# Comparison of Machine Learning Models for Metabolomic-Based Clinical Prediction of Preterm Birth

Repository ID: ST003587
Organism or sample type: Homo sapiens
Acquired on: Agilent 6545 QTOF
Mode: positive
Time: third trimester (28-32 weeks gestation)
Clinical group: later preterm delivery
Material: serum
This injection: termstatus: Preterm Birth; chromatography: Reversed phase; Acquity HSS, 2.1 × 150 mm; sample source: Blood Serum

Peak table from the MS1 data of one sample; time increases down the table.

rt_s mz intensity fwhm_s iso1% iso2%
331 241.204 6.0e2 4 - -
331 180.033 5.2e2 3 - -
331 125.095 4.1e2 3 - -
331 255.057 3.9e2 2 - -
331 284.056 3.3e2 2 - -
331 125.541 7.8e2 4 - -
331 268.085 6.4e2 3 - -
331 235.093 3.1e2 3 - -
331 283.049 3.1e2 2 - -
331 227.125 1.0e3 4 - -
331 491.244 4.2e2 2 - -
331 208.086 3.3e2 2 - -
331 253.105 3.0e2 3 - -
332 567.333 6.4e2 6 - -
332 255.159 3.6e2 2 - -
332 156.559 5.0e2 3 - -
332 309.129 4.6e2 9 - -
333 233.138 4.2e2 2 - -
333 215.127 5.9e2 5 - -
333 154.123 1.1e3 3 - -
333 271.151 6.7e2 10 - -
333 453.185 3.4e2 3 - -
333 356.880 2.8e2 3 - -
334 223.130 8.2e2 9 - -
334 375.197 3.5e2 6 - -
334 277.102 1.1e3 3 - -
334 253.104 3.2e2 3 - -
334 265.141 2.9e2 3 - -
334 215.065 9.1e2 3 - -
334 329.155 7.1e2 6 - -
334 290.949 4.1e2 2 - -
335 324.053 1.1e3 3 - -
335 296.965 1.1e3 3 - -
335 262.986 9.4e2 5 - -
335 243.044 8.0e2 4 - -
335 253.038 6.7e2 4 - -
335 305.009 6.0e2 3 - -
335 259.015 5.5e2 3 - -
335 297.991 4.5e2 3 - -
335 239.125 4.2e2 6 - -
335 179.002 3.9e2 3 - -
335 219.060 3.6e2 2 - -
335 220.934 3.6e2 3 - -
335 312.149 2.9e2 3 - -
335 234.994 1.4e3 3 - -
335 90.976 1.1e3 2 - -
335 226.951 1.0e3 3 - -
335 248.022 8.9e2 3 - -
335 206.996 8.9e2 4 - -
335 372.995 7.0e2 2 - -
335 364.952 6.2e2 3 - -
335 236.988 5.3e2 3 - -
335 243.941 4.8e2 2 - -
335 105.033 4.5e2 5 - -
335 565.194 4.1e2 3 - -
335 241.104 4.0e2 5 - -
335 221.022 3.3e2 2 - -
335 206.115 6.8e2 3 - -
335 219.098 4.0e2 4 - -
335 283.151 2.8e2 3 - -
336 217.081 1.1e3 5 - -
336 241.068 8.8e2 4 - -
336 563.199 5.4e2 4 - -
336 123.044 3.9e2 3 - -
336 234.033 3.3e2 2 - -
336 197.115 6.7e2 5 - -
336 249.109 9.7e2 11 - -
337 281.099 6.6e2 3 - -
337 611.359 3.6e2 4 - -
337 70.991 2.9e2 2 - -
337 321.130 4.7e2 7 - -
337 299.145 2.5e2 3 - -
337 221.078 1.2e3 3 - -
337 285.166 8.0e2 3 - -
337 205.083 5.4e2 10 - -
338 135.555 1.0e3 4 - -
338 213.109 8.6e2 5 - -
338 208.130 4.7e2 8 - -
338 253.140 4.3e2 12 - -
338 351.110 3.9e2 3 - -
338 275.080 1.1e3 3 - -
338 131.001 9.5e2 4 - -
338 238.141 4.6e2 3 - -
338 99.080 4.1e2 3 - -
338 225.110 3.5e2 3 - -
338 191.127 2.8e2 2 - -
338 293.135 2.6e2 4 - -
338 292.070 5.2e2 3 - -
338 172.028 4.7e2 3 - -
338 106.004 4.1e2 13 - -
339 419.223 4.1e2 8 - -
339 210.101 3.0e2 2 - -
339 303.119 4.9e2 2 - -
339 235.093 2.9e2 4 - -
339 177.088 5.2e2 7 - -
339 943.988 2.7e2 11 - -
339 167.117 2.5e2 2 - -
340 265.140 3.4e2 4 - -
340 186.221 1.0e3 4 - -
340 146.980 3.3e2 15 - -
